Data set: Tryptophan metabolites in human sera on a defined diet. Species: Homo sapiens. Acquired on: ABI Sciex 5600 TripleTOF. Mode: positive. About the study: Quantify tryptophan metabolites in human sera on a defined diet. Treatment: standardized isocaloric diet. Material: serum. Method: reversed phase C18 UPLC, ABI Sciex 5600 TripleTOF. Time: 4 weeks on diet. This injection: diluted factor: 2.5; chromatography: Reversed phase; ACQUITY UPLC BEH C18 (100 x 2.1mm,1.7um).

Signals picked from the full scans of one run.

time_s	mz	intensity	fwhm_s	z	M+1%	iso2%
966	137.110	9.4e1	9	-	-	-
968	295.261	2.3e2	9	-	-	-
968	455.372	1.8e2	16	-	-	-
968	384.345	1.8e2	32	-	-	-
968	273.199	1.5e2	83	-	-	-
968	343.212	1.0e2	18	-	-	-
971	332.331	2.7e2	16	-	-	-
971	321.278	2.1e2	18	-	-	-
971	278.242	1.2e2	28	-	-	-
971	313.311	1.2e2	44	-	-	-
971	229.167	1.2e2	41	-	-	-
973	441.352	1.1e3	53	-	-	-
973	240.222	6.4e2	9	-	-	-
973	280.221	3.3e2	14	-	-	-
973	293.318	3.3e2	21	-	-	-
973	429.377	3.3e2	14	-	-	-
973	352.360	3.0e2	18	-	-	-
973	281.159	2.4e2	14	-	-	-
973	306.197	1.8e2	28	-	-	-
973	363.331	1.6e2	18	-	-	-
973	433.385	1.6e2	14	-	-	-
973	213.170	1.4e2	16	-	-	-
973	180.201	1.3e2	30	-	-	-
973	329.196	1.2e2	21	-	-	-
973	309.166	1.2e2	25	-	-	-
973	397.233	1.2e2	14	-	-	-
973	226.976	9.3e1	14	-	-	-
975	378.307	1.1e3	9	-	-	-
975	198.206	1.0e3	28	1	16	-
975	244.218	8.5e2	9	-	-	-
975	211.192	6.2e2	9	-	-	-
975	193.179	5.5e2	9	-	-	-
975	374.348	4.2e2	12	-	-	-
975	175.166	4.2e2	23	-	-	-
975	280.998	3.7e2	9	-	-	-
975	357.322	3.1e2	32	-	-	-
975	327.268	2.1e2	16	-	-	-
975	280.197	1.6e2	30	-	-	-
975	158.169	8.8e1	37	-	-	-
978	165.180	6.7e2	30	-	-	-
978	189.184	2.4e2	34	-	-	-
978	242.313	1.2e2	55	-	-	-
978	223.230	1.2e2	11	-	-	-
978	325.201	1.1e2	32	-	-	-
978	284.328	1.1e2	41	-	-	-
978	267.151	1.1e2	46	-	-	-
980	214.204	7.1e2	9	-	-	-
980	431.333	6.6e2	11	-	-	-
980	236.191	6.5e2	14	-	-	-
980	61.044	3.1e2	60	-	-	-
980	341.220	2.0e2	18	-	-	-
980	215.149	1.8e2	55	-	-	-
980	493.451	1.7e2	44	-	-	-
980	70.996	1.3e2	74	-	-	-
980	385.231	1.3e2	18	-	-	-
980	271.146	1.3e2	37	-	-	-
980	281.199	1.3e2	14	-	-	-
980	283.149	1.3e2	16	-	-	-
980	389.312	1.3e2	30	-	-	-
980	466.420	1.1e2	21	-	-	-
980	327.119	9.6e1	14	-	-	-
980	241.243	9.1e1	11	-	-	-
980	265.136	8.9e1	25	-	-	-
982	386.359	1.4e2	14	-	-	-
982	451.395	1.3e2	32	-	-	-
982	323.295	1.2e2	16	-	-	-
984	247.270	7.1e2	21	1	21	-
984	333.316	5.8e2	16	-	-	-
984	239.263	4.0e2	21	-	-	-
984	437.401	2.9e2	11	-	-	-
984	213.208	2.7e2	21	-	-	-
984	199.190	2.5e2	41	-	-	-
984	221.177	2.3e2	16	-	-	-
984	185.173	1.8e2	16	-	-	-
984	157.139	1.7e2	14	-	-	-
984	298.345	1.6e2	25	-	-	-
984	380.256	1.6e2	16	-	-	-
984	448.399	1.5e2	11	-	-	-
984	343.261	1.3e2	16	-	-	-
984	218.133	1.1e2	18	-	-	-
984	245.106	1.1e2	11	-	-	-
984	140.083	1.0e2	41	-	-	-
984	209.211	9.1e1	14	-	-	-
984	223.120	7.2e1	21	-	-	-
987	337.314	1.2e3	12	-	-	-
987	475.445	7.5e2	14	1	35	-
987	463.443	2.1e2	16	-	-	-
987	179.125	1.2e2	32	-	-	-
987	331.252	1.2e2	18	-	-	-
987	268.135	1.0e2	37	-	-	-
989	170.171	1.1e3	9	-	-	-
989	147.131	9.2e2	9	-	-	-
989	306.314	6.2e2	7	-	-	-
989	153.143	5.8e2	9	-	-	-
989	375.336	4.4e2	41	-	-	-
989	448.317	3.8e2	7	-	-	-
989	81.076	3.7e2	9	-	-	-
989	387.302	3.6e2	23	-	-	-
989	322.312	3.3e2	12	-	-	-
989	339.223	2.4e2	23	-	-	-
